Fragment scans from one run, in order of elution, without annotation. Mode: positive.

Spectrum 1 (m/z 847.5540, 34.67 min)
m/z        rel. int.
184.0195   17
219.1770   8
369.2996   9
511.3220   9
524.4872   9
538.3234   14
552.4437   23
564.3982   7
565.3016   12
591.3521   10
633.4091   7
634.3301   17
648.5200   18
662.5315   100
690.5482   14
745.6470   9
746.5909   13
759.6594   18
762.2805   8
770.6586   24
784.7334   10
787.6614   9
788.5549   33
789.6012   13
790.5006   7
815.5814   18
829.5880   46
830.6265   10

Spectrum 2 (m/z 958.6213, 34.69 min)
m/z        rel. int.
443.3204   23
524.2203   36
620.3386   19
624.3594   25
630.2255   44
675.2726   18
754.6049   20
789.7633   19
796.5026   24
798.8981   17
800.6515   100
812.4834   24
813.6504   27
815.5950   33
824.5245   24
838.8219   52
856.5709   19
866.7345   18
870.5785   19
871.4658   24
873.5767   100
886.6583   34
898.6720   18
899.5187   24
900.6575   32
922.8463   33
927.3268   34
940.7072   91

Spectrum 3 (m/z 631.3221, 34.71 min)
m/z        rel. int.
163.1078   7
299.3408   12
306.1890   10
307.0828   11
327.2545   15
342.2848   5
375.3882   6
397.4150   5
441.0579   9
468.2056   20
469.3095   24
501.3883   7
519.2332   31
532.4232   6
533.4935   9
543.4680   9
550.4304   5
557.0573   8
568.6194   7
571.6482   14
573.4803   8
575.2405   100
576.0233   5
578.8637   7
585.5018   6
586.5470   11
612.7083   14
613.5819   45

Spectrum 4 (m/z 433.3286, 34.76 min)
m/z        rel. int.
85.1124    47
99.0840    23
127.0688   85
141.0929   95
148.9735   9
167.0988   4
261.2271   3
275.0732   100
289.1659   74
293.1457   61
307.1844   44
320.9734   8
322.8886   5
415.4051   4

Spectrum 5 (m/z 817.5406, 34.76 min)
m/z        rel. int.
95.0855    4
163.1109   9
170.8595   2
176.9901   5
184.0722   100
185.0759   11
195.0015   25
219.1730   14
313.2723   19
336.1912   6
359.1025   2
385.2692   5
407.2521   4
415.2192   12
425.2629   5
433.2296   39
461.1923   3
463.2197   6
481.2282   6
487.2195   19
505.2295   49
507.2719   2
573.4810   5
597.9305   3
622.1351   2
632.5678   8
645.4885   4
799.5034   4

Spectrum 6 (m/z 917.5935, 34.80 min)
m/z        rel. int.
219.1381   21
468.4029   9
524.3640   10
552.3859   75
561.1493   14
589.4906   11
592.3207   50
612.5234   15
630.4062   16
648.3310   37
659.4891   16
687.5601   13
704.4379   15
714.5178   23
732.6490   18
755.6376   11
770.4495   100
781.5885   10
815.5408   12
830.4327   15
832.6189   12
844.5492   11
857.5845   21
859.8362   11
881.5405   18
882.6013   13
899.5496   29
900.5503   32

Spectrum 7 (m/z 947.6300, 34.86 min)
m/z        rel. int.
219.2253   82
220.1976   30
349.2902   32
362.2054   41
409.3298   32
498.2097   36
524.3568   45
552.4470   46
553.4966   78
554.4587   58
582.4313   56
592.6130   33
593.3762   35
594.3168   40
603.4135   38
649.3955   40
664.3710   31
683.6899   46
705.3492   40
771.6505   53
772.6440   100
785.8976   46
816.6229   57
887.6626   79
889.8455   32
902.7920   79
929.1361   55
929.7590   43

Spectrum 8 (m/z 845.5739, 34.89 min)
m/z        rel. int.
100.8727   2
120.9658   8
163.1100   5
169.0310   3
184.0722   25
217.1573   14
219.1730   100
220.1744   4
222.0118   11
260.1631   7
265.0883   2
311.2030   2
331.6988   2
336.1869   3
339.2870   6
340.8353   2
346.1729   9
376.1075   2
404.9234   3
479.1481   3
506.2335   7
507.2354   4
518.8209   3
541.6227   3
560.6937   3
609.6863   3
631.6736   3
786.5562   2

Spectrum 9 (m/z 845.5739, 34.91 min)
m/z        rel. int.
203.1360   4
217.1791   13
219.1614   31
346.1979   20
459.2820   3
505.3834   2
506.2793   4
507.3550   9
509.3705   3
564.3640   100
565.4592   3
576.3372   10
630.5796   3
632.3465   68
659.7452   2
660.6983   19
687.6418   3
688.4291   17
744.6008   9
782.6615   5
785.5316   3
789.5502   2
800.6531   4
827.7705   5

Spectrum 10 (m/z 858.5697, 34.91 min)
m/z        rel. int.
107.0834   3
120.9653   17
143.8415   2
158.0667   2
158.0764   2
161.0163   3
184.0722   20
193.8012   2
207.9967   100
308.3716   3
315.2081   2
347.3096   2
487.2175   8
516.6691   3
640.4756   3
651.5258   18
673.5125   38
771.4844   52
787.4784   3

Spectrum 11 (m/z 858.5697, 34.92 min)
m/z        rel. int.
207.9192   10
574.3290   2
651.5054   10
655.5586   2
671.6282   2
672.6460   3
673.5668   100
674.5195   2
691.6262   3
717.6188   3
760.5947   6
770.4984   3
771.5452   58
772.6193   3
782.6930   3
799.6615   3
800.6056   2
840.6426   10

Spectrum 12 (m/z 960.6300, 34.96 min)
m/z        rel. int.
348.2815   18
443.4375   15
554.4373   22
617.9333   19
641.4119   19
728.5060   13
791.6008   16
806.3640   13
817.5704   27
820.6337   14
840.5098   44
853.7014   20
862.2521   19
873.4777   17
875.5800   21
878.5659   25
882.3846   19
897.9589   20
898.6708   13
900.8569   19
902.6195   100
903.7976   14
917.6737   24
924.5712   35
925.3096   14
942.4515   26
943.3472   39
960.6240   87

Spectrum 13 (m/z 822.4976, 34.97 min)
m/z        rel. int.
152.0057   1
164.0058   7
184.0723   11
219.1731   14
241.1549   3
245.1497   3
256.1656   1
257.1496   1
270.1815   2
282.1450   3
325.1506   7
327.1661   1
330.1043   1
368.1563   26
370.1717   3
382.1721   6
386.1669   16
548.2699   1
586.3218   34
588.3373   2
601.3452   5
604.3324   14
765.4294   3
766.4360   7
822.4990   100

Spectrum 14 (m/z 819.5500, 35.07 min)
m/z        rel. int.
107.0220   3
120.9658   9
144.1726   3
151.8637   3
184.0721   43
185.0765   5
219.1760   4
222.0137   8
337.2726   15
338.2754   20
339.2876   40
340.2927   15
343.3700   4
356.6995   3
361.2715   7
383.2538   11
387.2826   5
433.2305   24
439.7318   4
459.2450   27
470.0607   3
481.2295   100
502.4468   3
516.9764   3
634.5848   14

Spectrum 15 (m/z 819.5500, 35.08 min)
m/z        rel. int.
184.0902   6
337.3227   15
338.3280   13
339.2633   17
340.3138   14
383.3367   4
433.3642   17
459.2875   25
462.2747   4
463.2199   7
465.3266   4
481.3028   84
482.3442   5
483.2484   4
578.3380   4
632.6187   4
633.6321   14
634.6772   100
635.7004   4
687.5269   4
690.5360   5
756.6141   4
759.5691   5
760.5850   4
761.6410   11
787.6498   7
801.6268   46
802.6473   7

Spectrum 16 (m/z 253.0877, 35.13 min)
m/z        rel. int.
59.0684    45
111.0094   4
125.0943   2
137.0704   6
138.9859   6
141.1659   4
147.1128   2
153.0596   2
165.2102   4
169.1418   9
175.0225   2
176.9711   3
179.2015   5
189.1878   4
193.0027   19
194.9850   82
195.9575   2
197.1389   14
207.1325   15
209.0395   2
210.1820   7
210.9854   76
217.2047   15
235.1421   100
235.9553   6

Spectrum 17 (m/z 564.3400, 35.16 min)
m/z        rel. int.
219.1730   100
260.1629   30
346.1743   34

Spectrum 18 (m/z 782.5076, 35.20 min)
m/z        rel. int.
124.9992   2
146.9808   2
184.0722   93
219.1730   100
260.1629   50
303.1685   24
346.1744   37

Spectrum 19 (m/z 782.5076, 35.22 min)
m/z        rel. int.
183.9981   12
219.1861   4
260.1453   42
303.1530   9
346.1789   40
564.3374   100
641.5220   4
723.5643   10
764.6758   3

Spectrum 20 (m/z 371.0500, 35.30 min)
m/z        rel. int.
111.1114   2
128.9829   10
147.0652   8
194.9576   23
203.1253   2
237.0964   3
241.1273   13
253.0207   3
259.1891   34
268.2331   3
269.0770   3
294.9060   11
311.0758   10
313.0468   2
325.2802   4
326.2315   4
328.9399   100
329.8289   4
352.2762   4
353.0876   20
354.0612   2
355.1219   27

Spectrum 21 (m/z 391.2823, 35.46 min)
m/z        rel. int.
71.0739    11
113.0408   35
148.9262   92
166.9417   19
233.1377   3
260.1523   2
261.0836   20
279.0948   100
373.3550   7

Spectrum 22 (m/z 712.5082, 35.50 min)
m/z        rel. int.
211.1521   18
223.2848   19
245.2623   21
301.2660   47
302.3184   49
319.3004   22
320.3916   20
376.0531   42
393.3412   24
394.3019   18
413.3224   17
450.4125   24
455.4294   24
527.5641   25
548.4510   20
576.7501   36
588.7518   28
603.5508   24
614.6234   50
615.7661   35
618.6178   21
638.5324   25
649.6433   21
654.5393   22
656.4690   34
680.6069   21
694.5391   100
695.6289   20

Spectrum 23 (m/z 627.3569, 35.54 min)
m/z        rel. int.
194.9490   22
203.1696   3
269.2750   11
287.2202   4
341.2901   100
343.3126   3
371.1427   2
395.3900   3
455.3680   2
497.2810   3
546.5377   3
551.4359   3
564.5892   2
567.4835   2
568.3700   2
569.4573   3
581.6134   2
582.7487   2
585.0200   3
592.3741   4
608.8147   4
609.5468   8
610.4775   6

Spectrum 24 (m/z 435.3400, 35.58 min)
m/z        rel. int.
95.0852    4
97.9832    2
98.9839    100
100.9874   3
102.9053   3
109.1007   7
122.0042   3
123.0806   4
123.1164   4
146.8881   3
149.0227   18
150.0258   11
151.0274   4
155.0103   3
204.1886   2
208.9514   5
210.9490   17
309.3325   2
326.3570   2
398.4158   2

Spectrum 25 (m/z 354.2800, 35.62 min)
m/z        rel. int.
103.0556   100
175.0525   73
267.0392   3
309.2468   3
337.2333   36

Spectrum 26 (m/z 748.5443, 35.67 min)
m/z        rel. int.
183.9827   100
364.2675   13
385.2796   7
390.3906   4
492.4391   2
563.5828   6
565.5796   2
605.6505   3
606.9254   2
607.6151   5
650.6205   3
689.5536   5
730.6036   43
731.6323   3

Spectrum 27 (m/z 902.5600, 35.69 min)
m/z        rel. int.
455.3329   11
465.2785   6
470.4792   12
573.3665   6
603.4839   10
604.4272   6
606.3385   8
618.3883   6
619.2715   9
624.1019   9
670.7424   5
699.1471   7
699.7860   6
717.5927   12
735.6329   5
740.5446   21
741.6915   7
756.5779   9
757.6716   6
762.1981   7
815.5046   100
816.6873   42
817.6998   47
826.5431   6
842.7820   15
844.6356   12
884.3295   19
885.3739   5

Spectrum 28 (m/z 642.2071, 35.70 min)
m/z        rel. int.
104.8467   3
133.1606   3
149.0439   7
159.8223   4
200.9530   4
223.0625   15
237.0778   44
253.1419   3
281.0498   17
285.0086   28
299.0603   17
315.2520   3
341.0161   8
355.0680   100
359.0265   20
378.4236   3

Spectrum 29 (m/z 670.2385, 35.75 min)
m/z        rel. int.
90.0154    5
97.0635    4
100.1115   14
136.0560   5
147.0191   11
148.8069   5
149.0442   7
187.0057   5
221.0831   6
223.0627   14
237.0781   22
257.0384   25
258.0424   12
261.0677   9
281.0487   10
285.0072   16
299.0597   12
341.0141   7
355.0677   100
359.0260   12
369.1605   11
370.1642   25
407.0813   12
408.0840   16
463.1463   12
464.1485   16
528.0453   4
533.5906   5

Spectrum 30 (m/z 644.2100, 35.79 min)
m/z        rel. int.
206.9983   2
223.0050   9
224.0580   3
225.0194   4
355.0591   13
356.0538   8
357.0494   22
371.0846   18
372.0731   13
373.0676   31
445.0808   6
446.1357   5
447.1139   21
579.0435   6
593.5889   2
595.0855   100
609.1831   16

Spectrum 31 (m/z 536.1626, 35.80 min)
m/z        rel. int.
147.0649   5
149.0440   71
167.0544   15
221.0830   12
223.0622   9
225.0417   9
239.0929   6
281.0496   81
283.0289   2
299.0602   100
326.9641   10
341.0157   9
344.9743   34
355.0671   3
359.0261   13
415.0344   19

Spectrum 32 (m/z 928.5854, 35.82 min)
m/z        rel. int.
268.9790   2
286.9887   100
287.9920   16
304.9988   5
766.4332   2

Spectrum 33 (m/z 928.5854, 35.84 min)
m/z        rel. int.
286.9486   56
287.9316   13
623.5178   100
624.3483   2
664.6022   11
671.3816   2
672.3740   4
883.5658   5
910.6454   5

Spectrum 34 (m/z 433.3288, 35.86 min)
m/z        rel. int.
85.1217    35
99.0751    16
127.0473   63
141.0239   60
148.9481   10
275.0578   100
289.1409   89
293.1217   25
307.1415   25
320.9071   2

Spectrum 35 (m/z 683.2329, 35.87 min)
m/z        rel. int.
297.1531   17
313.2853   16
397.2921   20
415.4594   13
417.3470   26
461.7396   17
498.4739   65
545.7247   18
559.5156   18
565.0058   21
587.5464   14
588.9439   13
589.5598   20
594.4596   19
605.3784   13
607.6619   13
609.6683   27
619.5881   15
624.5776   66
625.5829   47
637.4556   48
638.4621   100
639.6759   14
646.4826   15
647.3542   19
664.5349   42
665.6169   38
666.5112   31

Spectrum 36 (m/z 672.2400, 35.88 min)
m/z        rel. int.
207.1045   4
223.0707   10
224.1753   3
225.0142   6
281.0227   2
355.0532   41
356.0636   22
357.0489   63
371.0725   29
372.0816   20
373.0826   44
431.1060   5
445.1631   8
446.1553   10
447.1165   29
577.8793   2
579.2355   13
593.4220   4
595.0637   100
608.1917   3
609.2000   18
654.5366   4

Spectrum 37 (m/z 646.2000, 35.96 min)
m/z        rel. int.
223.0968   3
224.1317   4
225.0201   5
355.1992   3
356.1651   5
357.0883   17
358.0406   9
359.0507   9
371.2137   5
372.1335   6
373.1258   23
374.1686   8
375.1299   14
447.1586   9
448.1285   7
449.0850   13
581.2965   4
595.3575   3
597.0710   100
611.1263   14
628.7065   2

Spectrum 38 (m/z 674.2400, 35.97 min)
m/z        rel. int.
222.9539   4
225.0136   9
225.9862   4
299.2288   3
355.0038   9
356.0184   21
357.0270   56
358.0826   34
359.0268   34
371.1910   8
372.0487   12
373.1613   44
374.1425   26
375.1621   24
446.1486   7
447.0835   15
448.1309   14
449.1022   27
580.2883   3
581.2117   8
586.5330   3
595.5506   8
596.3341   22
597.1384   100
611.1146   27
655.8013   4
656.5802   12
657.5254   6

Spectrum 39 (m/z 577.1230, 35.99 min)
m/z        rel. int.
221.0151   69
237.2401   10
239.2022   20
265.2200   43
266.3293   11
267.1954   20
280.9906   50
295.0562   12
313.2209   10
315.3256   13
319.2211   14
320.2487   13
321.2348   17
344.2706   8
355.0975   93
415.0663   39
434.4030   8
447.3241   10
448.4490   10
489.0864   30
503.4466   15
517.5727   23
519.2542   12
532.5231   11
558.6492   37
559.4754   100
560.4588   40
568.9013   16

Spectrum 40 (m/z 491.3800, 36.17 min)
m/z        rel. int.
308.3290   3
403.0096   11
404.1189   2
428.4645   3
431.4820   3
433.5158   3
444.5172   3
445.4538   15
446.3349   100
473.3683   26
474.4146   5
483.0965   2

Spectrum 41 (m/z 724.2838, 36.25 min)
m/z        rel. int.
184.0466   16
359.3990   12
360.2900   21
361.3324   48
364.1949   72
365.3206   41
366.4073   13
377.3186   11
390.3919   14
523.5989   11
539.6060   28
552.5883   22
583.7595   32
593.3033   9
599.6014   10
601.7289   9
625.5410   31
626.6781   26
637.7013   15
643.5770   11
660.5001   12
661.5640   17
664.4351   19
665.5551   11
679.4730   39
705.6158   12
706.5769   100
707.5095   20

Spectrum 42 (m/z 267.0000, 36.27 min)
m/z        rel. int.
109.1252   12
121.0701   6
123.1324   19
125.0723   4
135.0855   3
139.1421   4
143.0875   5
155.0312   6
163.0528   6
168.9461   23
171.0547   4
179.0684   7
183.1463   4
185.1247   5
193.1125   8
203.1273   9
207.1081   7
208.1013   4
208.9817   4
211.0595   24
221.2063   10
223.1412   3
225.1459   10
231.2193   27
239.2424   6
248.2407   5
249.2290   100
250.1615   8

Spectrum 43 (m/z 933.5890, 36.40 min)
m/z        rel. int.
239.1277   17
329.1966   28
467.4611   19
483.5306   22
540.4338   17
628.7170   30
645.6001   24
649.5531   55
672.5748   21
673.6096   62
715.4039   22
727.8328   32
756.8036   18
782.1135   20
787.5552   17
821.7549   29
846.5985   44
847.4380   20
870.7302   30
871.6296   28
873.7379   37
874.5179   24
875.5179   34
888.4690   20
898.6309   26
899.5162   20
915.8994   100
916.7882   28

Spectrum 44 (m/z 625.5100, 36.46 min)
m/z        rel. int.
131.0814   13
143.0685   19
157.0752   15
159.0859   14
160.1992   12
171.1151   14
173.0394   12
182.1147   12
184.1656   13
197.1108   13
201.1428   14
212.1651   13
221.1471   18
224.1291   12
239.1760   28
240.1852   28
294.2646   14
313.2523   90
314.2729   100
315.3212   49
339.3488   21
367.3772   18
368.2407   36
369.3033   30
387.3650   22
440.3799   14
569.4210   21
607.5238   36

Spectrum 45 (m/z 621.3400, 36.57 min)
m/z        rel. int.
161.0349   5
172.9839   3
224.9991   18
229.0389   9
239.0331   18
281.1101   5
285.0935   2
295.0781   3
335.1612   3
337.1670   17
351.2070   4
415.1595   100
416.1147   7
433.1369   3
509.1862   7
565.2855   36
566.2604   2
602.4996   5
603.4808   5

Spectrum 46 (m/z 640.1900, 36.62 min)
m/z        rel. int.
280.9908   100
296.1797   4
297.0261   81
299.0319   31
311.3570   4
313.2054   6
355.0495   49
370.9581   10
372.9911   16
393.3646   3
455.3685   10
535.3491   4
558.4703   3
559.4916   4
576.5658   6
577.5338   11
580.4070   4
581.5890   4
582.3438   16
583.2639   32
584.3772   8
593.4672   5
594.5636   21
595.2094   53
596.4315   5
621.4351   12
622.4227   25
623.3608   6

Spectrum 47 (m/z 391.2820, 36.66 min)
m/z        rel. int.
113.1059   35
148.9933   98
166.9841   21
233.2291   3
261.0326   25
279.1480   100
280.0898   4
373.3506   8

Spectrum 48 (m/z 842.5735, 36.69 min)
m/z        rel. int.
184.0875   3
198.9905   4
549.5458   12
623.6343   15
624.6049   31
625.5752   91
626.4969   2
655.7021   6
656.6459   15
657.6555   100
658.6159   3
662.6042   2
702.5922   6
761.6465   2
779.6753   3
782.6234   4
784.6526   3
797.6666   4
824.7104   10

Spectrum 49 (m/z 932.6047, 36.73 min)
m/z        rel. int.
282.9939   6
288.0275   8
603.3112   9
612.5229   11
626.6337   7
627.6506   27
648.2793   7
650.6985   7
654.8359   5
671.7392   20
672.6353   100
690.5714   8
708.3705   6
744.7008   14
766.5100   6
834.6902   11
845.6958   18
847.6521   11
850.4973   11
856.7194   11
857.5148   8
858.8348   9
870.7148   8
872.5883   25
874.6866   12
896.7301   15
900.7097   6
914.6150   31

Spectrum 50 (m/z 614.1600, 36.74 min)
m/z        rel. int.
193.0691   3
281.0649   12
282.0585   6
283.0632   19
297.1684   8
298.0464   8
298.9901   19
299.9925   4
301.0573   8
355.2323   9
356.1746   5
357.1274   13
358.2362   5
359.1242   11
373.1706   7
374.1624   3
375.1255   6
409.2616   3
415.3469   2
533.2849   5
551.5295   6
554.6209   4
556.4224   3
569.5010   8
579.4402   3
581.2031   2
595.5968   11
597.0333   100

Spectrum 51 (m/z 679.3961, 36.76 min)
m/z        rel. int.
109.1011   7
149.0222   5
172.8530   6
184.0723   35
185.0760   12
213.9677   6
217.7655   5
219.9237   5
226.2312   6
266.8712   5
333.7700   5
359.4276   5
388.1723   5
415.1762   7
480.3014   7
621.3428   100
624.1370   5
626.1869   6

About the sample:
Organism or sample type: Mus musculus
Instrument: LTQ Orbitrap Velos
Time: 2 days
Material: lung
Method: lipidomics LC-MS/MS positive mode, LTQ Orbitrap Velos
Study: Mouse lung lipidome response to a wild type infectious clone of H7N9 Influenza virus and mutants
